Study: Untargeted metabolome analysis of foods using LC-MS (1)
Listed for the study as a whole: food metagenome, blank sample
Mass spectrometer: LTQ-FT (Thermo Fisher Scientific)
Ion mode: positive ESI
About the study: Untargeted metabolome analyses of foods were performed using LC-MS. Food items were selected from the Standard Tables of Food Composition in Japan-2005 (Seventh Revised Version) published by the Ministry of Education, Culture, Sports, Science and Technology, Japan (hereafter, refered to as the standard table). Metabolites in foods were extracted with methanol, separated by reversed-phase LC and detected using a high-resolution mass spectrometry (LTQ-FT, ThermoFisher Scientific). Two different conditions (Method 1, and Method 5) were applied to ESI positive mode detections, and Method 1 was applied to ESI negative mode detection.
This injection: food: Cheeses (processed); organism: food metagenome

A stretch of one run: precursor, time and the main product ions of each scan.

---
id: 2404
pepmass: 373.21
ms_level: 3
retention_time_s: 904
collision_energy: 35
masses: [198.1412, 226.0422, 258.1344, 276.2204, 355.2607, 356.2015]
heights: [6, 100, 5, 10, 5, 47]

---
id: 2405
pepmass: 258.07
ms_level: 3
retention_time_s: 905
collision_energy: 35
masses: [82.9916, 129.0168, 212.0626, 240.1756]
heights: [22, 52, 100, 81]

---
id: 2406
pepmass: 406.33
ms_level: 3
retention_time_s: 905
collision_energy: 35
masses: [239.1882, 240.1956, 242.9740, 257.2530, 260.1332, 261.0743, 278.1642, 371.3199, 388.4002, 389.3830]
heights: [9, 13, 9, 9, 83, 67, 100, 8, 7, 16]

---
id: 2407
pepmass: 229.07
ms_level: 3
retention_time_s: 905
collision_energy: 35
masses: [201.0580]
heights: [100]

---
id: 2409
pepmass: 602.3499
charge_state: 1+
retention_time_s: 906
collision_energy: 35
masses: [226.0397, 243.2281, 244.0095, 325.2460, 326.1971, 339.2095, 342.4052, 343.2183, 357.1448, 358.1722, 375.1765, 411.0851, 426.2565, 435.2480, 436.3232, 443.3796, 453.3628, 454.2786, 456.1965, 471.3430, 474.2776, 484.3266, 489.3679, 556.4332, 566.2421, 567.4536, 584.3843, 585.4586]
heights: [12, 13, 52, 33, 10, 12, 19, 31, 23, 9, 29, 23, 12, 19, 29, 16, 43, 48, 11, 64, 17, 12, 35, 9, 13, 25, 77, 100]

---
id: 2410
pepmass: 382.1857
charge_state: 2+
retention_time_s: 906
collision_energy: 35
masses: [147.9821, 201.1085, 229.0757, 278.2655, 312.1500, 340.0852, 364.4210, 373.2543, 389.2668, 406.2915, 535.3124, 596.4462, 616.3045]
heights: [5, 20, 20, 6, 5, 17, 14, 100, 5, 20, 65, 10, 22]

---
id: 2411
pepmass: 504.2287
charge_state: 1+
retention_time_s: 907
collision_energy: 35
masses: [147.0433, 243.2059, 244.9231, 246.0963, 260.1365, 261.1671, 329.7965, 330.6736, 341.0451, 358.0688, 359.1051, 409.2891, 469.2078, 470.2867, 486.3188, 487.2585, 488.2227]
heights: [21, 9, 45, 26, 73, 44, 5, 6, 4, 83, 100, 5, 7, 8, 18, 47, 6]

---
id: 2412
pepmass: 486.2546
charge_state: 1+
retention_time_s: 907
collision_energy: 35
masses: [182.9808, 210.9955, 226.2176, 239.9370, 241.1111, 258.0883, 259.0729, 276.1527, 321.3333, 339.3468, 371.2883, 373.3199, 451.3339, 468.2739, 469.1869]
heights: [5, 6, 4, 6, 15, 73, 56, 45, 7, 17, 13, 100, 5, 18, 8]

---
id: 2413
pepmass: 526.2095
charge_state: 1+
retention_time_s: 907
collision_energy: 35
masses: [267.1215, 282.1580, 347.2390, 352.1949, 365.2101, 380.1978, 394.2402, 398.2595, 411.2386, 467.3901, 481.3774, 509.3823]
heights: [5, 100, 5, 4, 6, 17, 7, 10, 92, 10, 4, 53]

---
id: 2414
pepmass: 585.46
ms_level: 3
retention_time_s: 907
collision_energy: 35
masses: [210.0275, 228.1018, 261.2929, 322.1884, 325.2286, 358.3463, 411.4885, 421.1002, 423.3171, 436.2154, 451.0409, 454.0186, 455.3085, 468.1567, 472.3267, 539.3024, 566.1988, 567.2753, 568.2919]
heights: [33, 14, 30, 16, 11, 7, 18, 19, 13, 21, 9, 100, 27, 7, 87, 37, 27, 21, 61]

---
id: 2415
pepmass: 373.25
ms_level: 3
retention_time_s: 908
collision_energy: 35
masses: [150.1146, 201.1744, 229.0384, 260.1776, 278.0940, 297.2834, 312.1968, 322.1659, 326.1801, 332.4943, 339.4760, 340.0934, 349.9582, 355.7436, 364.4199]
heights: [9, 9, 4, 11, 33, 5, 50, 5, 39, 6, 33, 100, 5, 8, 46]

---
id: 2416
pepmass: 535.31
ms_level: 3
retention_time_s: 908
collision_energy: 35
masses: [194.9429, 215.1628, 221.9624, 239.2737, 240.2643, 242.1673, 260.3039, 279.1541, 326.0623, 370.3311, 371.4050, 388.2868, 389.3271, 390.2408, 407.1435, 417.3514, 500.1062, 501.2824, 517.4568, 518.4037]
heights: [6, 7, 8, 24, 11, 8, 7, 5, 4, 7, 11, 24, 100, 19, 57, 9, 5, 6, 18, 44]

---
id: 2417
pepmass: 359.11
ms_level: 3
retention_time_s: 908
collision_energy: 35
masses: [245.0557, 246.0794, 299.2047, 314.1101, 323.0682, 330.8905, 341.3363]
heights: [74, 100, 18, 15, 6, 35, 17]

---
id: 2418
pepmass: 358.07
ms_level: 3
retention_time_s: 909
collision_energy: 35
masses: [245.1237, 298.1377, 322.2473, 329.8087, 340.1960]
heights: [100, 8, 5, 21, 12]

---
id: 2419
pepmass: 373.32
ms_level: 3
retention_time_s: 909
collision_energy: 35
masses: [226.0999, 276.2499, 355.3403, 356.3315]
heights: [100, 12, 15, 48]

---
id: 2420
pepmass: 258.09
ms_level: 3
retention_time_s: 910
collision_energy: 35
masses: [82.9784, 129.1137, 212.1058, 240.1311]
heights: [12, 35, 100, 92]

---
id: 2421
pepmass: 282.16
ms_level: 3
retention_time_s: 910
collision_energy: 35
masses: [151.0146, 151.9637, 169.0606, 248.1379, 264.3474, 265.2296]
heights: [20, 23, 100, 14, 41, 35]

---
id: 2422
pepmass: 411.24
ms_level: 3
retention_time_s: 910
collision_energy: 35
masses: [169.0002, 265.3377, 282.2279, 393.2401, 394.2872]
heights: [5, 4, 100, 22, 64]

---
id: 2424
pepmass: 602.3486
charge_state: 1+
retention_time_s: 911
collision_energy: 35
masses: [216.0416, 226.0092, 243.1469, 244.1212, 261.0414, 324.3257, 325.3564, 339.4159, 342.3683, 343.2624, 357.2695, 358.2265, 375.2097, 425.4329, 436.3181, 453.3040, 454.3958, 456.4492, 471.3806, 473.8002, 474.4785, 484.3621, 489.4348, 556.3922, 566.4338, 567.4371, 584.4697, 585.4860]
heights: [14, 22, 18, 54, 13, 16, 28, 18, 15, 49, 26, 25, 49, 12, 33, 62, 66, 15, 74, 13, 33, 13, 53, 25, 22, 20, 92, 100]

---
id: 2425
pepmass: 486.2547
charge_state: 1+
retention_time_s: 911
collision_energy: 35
masses: [211.1486, 226.0392, 241.0472, 258.1280, 259.1890, 276.1696, 321.1956, 339.3408, 357.3227, 371.2863, 373.2039, 468.2798, 469.3542]
heights: [10, 5, 14, 83, 51, 29, 5, 15, 4, 13, 100, 26, 9]

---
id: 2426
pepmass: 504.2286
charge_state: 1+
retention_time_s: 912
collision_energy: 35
masses: [147.0300, 148.0746, 245.1405, 246.1218, 260.1895, 261.2273, 330.0370, 330.8991, 358.1104, 359.1608, 408.7171, 469.1731, 470.3351, 486.3049, 487.2704, 488.2318]
heights: [15, 6, 20, 13, 89, 50, 6, 9, 90, 100, 10, 11, 6, 19, 50, 9]

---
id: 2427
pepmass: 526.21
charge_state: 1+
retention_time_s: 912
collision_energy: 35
masses: [282.1906, 347.1840, 352.1353, 380.0952, 394.3682, 398.2755, 411.2725, 467.2933, 509.2525]
heights: [92, 5, 6, 15, 9, 5, 100, 7, 54]

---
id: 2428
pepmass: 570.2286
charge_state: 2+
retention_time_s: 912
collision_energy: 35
masses: [512.5201, 521.4871, 552.2818, 561.4947]
heights: [15, 100, 5, 14]

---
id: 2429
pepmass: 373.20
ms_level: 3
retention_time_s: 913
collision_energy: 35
masses: [198.0268, 226.1195, 276.0289, 355.3150, 356.2740]
heights: [5, 100, 11, 9, 41]

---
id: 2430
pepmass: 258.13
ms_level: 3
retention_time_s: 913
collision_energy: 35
masses: [82.9639, 128.9613, 212.1005, 240.1857]
heights: [12, 54, 87, 100]

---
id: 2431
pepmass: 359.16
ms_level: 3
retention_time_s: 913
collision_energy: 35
masses: [244.9967, 246.1209, 299.1837, 313.5348, 314.2899, 331.1787, 341.3861]
heights: [62, 100, 9, 5, 7, 14, 11]

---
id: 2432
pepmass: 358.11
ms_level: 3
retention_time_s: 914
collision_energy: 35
masses: [245.0320, 312.1717, 313.4850, 329.9013, 340.1579]
heights: [100, 8, 8, 14, 9]

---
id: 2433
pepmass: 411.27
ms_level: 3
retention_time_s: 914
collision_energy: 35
masses: [169.0943, 282.1388, 283.1350, 366.2660, 393.3482, 394.2869]
heights: [5, 100, 5, 5, 20, 55]

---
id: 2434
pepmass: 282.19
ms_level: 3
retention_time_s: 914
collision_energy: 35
masses: [151.1082, 151.8719, 169.0251, 247.5746, 248.2080, 264.1195, 265.1030]
heights: [35, 13, 100, 5, 15, 31, 52]

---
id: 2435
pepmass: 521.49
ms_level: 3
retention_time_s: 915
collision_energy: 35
masses: [389.7183, 403.4385, 446.7488, 447.4625, 455.7795, 456.5125, 464.8974, 503.6438, 512.4227]
heights: [10, 24, 19, 6, 8, 5, 4, 7, 100]

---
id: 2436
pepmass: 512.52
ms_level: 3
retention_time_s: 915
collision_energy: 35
masses: [225.0969, 377.7679, 434.4346, 437.8572, 446.9107, 452.4952, 460.5793, 477.7380, 485.6226, 490.0648, 495.0078, 503.9435, 510.9246]
heights: [17, 8, 15, 100, 45, 8, 39, 14, 32, 37, 39, 44, 5]

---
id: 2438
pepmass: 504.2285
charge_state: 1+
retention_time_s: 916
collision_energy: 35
masses: [147.0474, 245.0648, 260.2480, 329.9243, 358.0277, 468.2473, 469.2265, 486.2215, 487.2557]
heights: [16, 35, 63, 7, 100, 6, 7, 41, 7]

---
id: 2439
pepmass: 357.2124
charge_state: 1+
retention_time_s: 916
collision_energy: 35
masses: [129.9975, 146.9998, 183.0855, 211.0241, 244.1155, 340.2944]
heights: [8, 19, 8, 38, 100, 7]

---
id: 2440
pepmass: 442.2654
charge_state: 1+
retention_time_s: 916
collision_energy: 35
masses: [213.1312, 230.0572]
heights: [5, 100]

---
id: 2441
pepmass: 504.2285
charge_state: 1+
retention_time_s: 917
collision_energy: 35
masses: [146.9797, 148.0004, 244.9172, 246.1070, 260.1611, 261.1830, 329.8855, 330.9200, 358.0612, 359.1394, 409.1946, 468.2800, 469.2149, 470.2935, 486.2265, 487.3158, 488.3833]
heights: [23, 5, 38, 17, 72, 47, 8, 6, 79, 100, 7, 7, 13, 10, 25, 40, 4]

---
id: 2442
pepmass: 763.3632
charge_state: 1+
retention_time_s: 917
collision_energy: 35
masses: [357.7992, 370.4302, 389.1759, 407.1756, 450.3552, 467.3396, 468.4771, 485.4530, 486.5052, 519.3717, 535.3911, 536.1820, 578.5054, 596.4474, 598.5153, 599.5244, 614.5875, 616.2990, 617.0001, 648.4465, 665.3488, 745.3834, 746.4781]
heights: [9, 5, 9, 9, 5, 12, 5, 28, 5, 25, 18, 4, 6, 13, 10, 21, 17, 21, 4, 29, 30, 100, 20]

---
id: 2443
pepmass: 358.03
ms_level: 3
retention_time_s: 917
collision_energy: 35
masses: [245.0336, 298.1901, 313.2226, 322.2664, 330.0159, 340.2047]
heights: [100, 7, 7, 4, 15, 11]

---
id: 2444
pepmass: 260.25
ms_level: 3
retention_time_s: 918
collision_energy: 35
masses: [86.0540, 129.9276, 147.0295, 225.0655, 226.0217, 242.1287, 243.1559]
heights: [6, 11, 80, 13, 5, 27, 100]

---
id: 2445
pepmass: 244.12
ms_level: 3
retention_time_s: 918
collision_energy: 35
masses: [130.0561, 146.9745, 226.1765, 227.0671]
heights: [10, 100, 9, 91]

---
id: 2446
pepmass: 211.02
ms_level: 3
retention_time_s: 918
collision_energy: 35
masses: [125.9454, 167.0854, 183.0916]
heights: [11, 9, 100]

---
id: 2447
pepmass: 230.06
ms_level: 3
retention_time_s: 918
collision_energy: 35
masses: [69.8975, 115.9141, 133.0306, 195.1252, 212.1474, 213.1231]
heights: [8, 11, 17, 4, 20, 100]

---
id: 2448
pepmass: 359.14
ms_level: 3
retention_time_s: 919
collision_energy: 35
masses: [244.9795, 246.0978, 299.1459, 313.8974, 330.5201, 331.1320, 341.2296, 342.2881]
heights: [40, 100, 7, 20, 14, 18, 11, 5]

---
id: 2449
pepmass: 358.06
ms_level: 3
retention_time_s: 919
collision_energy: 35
masses: [138.3680, 197.3305, 244.9742, 252.4668, 313.1830, 322.0570, 330.0148]
heights: [5, 5, 100, 6, 8, 42, 15]

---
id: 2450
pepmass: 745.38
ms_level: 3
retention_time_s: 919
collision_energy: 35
masses: [242.1600, 340.3306, 403.4448, 467.2536, 467.9713, 519.2325, 545.2815, 578.5373, 581.5804, 596.4356, 683.3143, 684.6341, 709.2416, 727.3967, 728.1992]
heights: [7, 14, 18, 7, 6, 26, 8, 15, 5, 100, 4, 6, 23, 8, 18]

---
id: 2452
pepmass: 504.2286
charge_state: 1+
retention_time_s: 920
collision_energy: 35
masses: [147.0157, 242.9700, 245.0842, 260.1886, 330.0228, 358.1177, 468.3357, 469.3784, 486.2304, 487.1545]
heights: [19, 10, 44, 72, 6, 100, 7, 8, 47, 6]

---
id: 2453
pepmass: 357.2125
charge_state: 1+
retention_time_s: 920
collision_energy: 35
masses: [129.9478, 147.0001, 183.1138, 211.0407, 244.1629, 340.2631]
heights: [8, 23, 13, 46, 100, 12]

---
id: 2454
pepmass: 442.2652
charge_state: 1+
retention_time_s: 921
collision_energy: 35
masses: [213.1653, 230.1266]
heights: [4, 100]

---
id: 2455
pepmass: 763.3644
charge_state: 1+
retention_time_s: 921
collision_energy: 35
masses: [371.1494, 389.2756, 406.1694, 407.2469, 467.4360, 468.3870, 485.3685, 486.0518, 511.3201, 519.4556, 529.2921, 535.3381, 536.3631, 581.2863, 596.4931, 598.4979, 599.5126, 614.3848, 616.3338, 631.7164, 634.1168, 648.5607, 665.4073, 728.6562, 745.4603, 746.3836]
heights: [4, 10, 9, 7, 7, 14, 30, 7, 4, 17, 4, 33, 13, 5, 29, 21, 37, 14, 23, 7, 7, 43, 43, 9, 100, 32]

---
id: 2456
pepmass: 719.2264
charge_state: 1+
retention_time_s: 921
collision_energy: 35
masses: [276.1248, 328.1919, 346.2219, 443.1984, 474.2116, 568.3635, 572.2369, 586.2850, 603.3478, 621.2811, 684.4455, 701.3171, 702.3807]
heights: [7, 6, 16, 7, 63, 4, 17, 5, 14, 100, 20, 14, 7]

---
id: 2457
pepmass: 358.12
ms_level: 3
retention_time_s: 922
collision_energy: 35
masses: [244.9679, 298.2458, 329.9198, 340.0804]
heights: [100, 9, 28, 10]

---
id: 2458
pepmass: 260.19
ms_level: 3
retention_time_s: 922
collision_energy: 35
masses: [129.9856, 146.9997, 225.1072, 242.0244, 243.1820]
heights: [7, 76, 17, 16, 100]
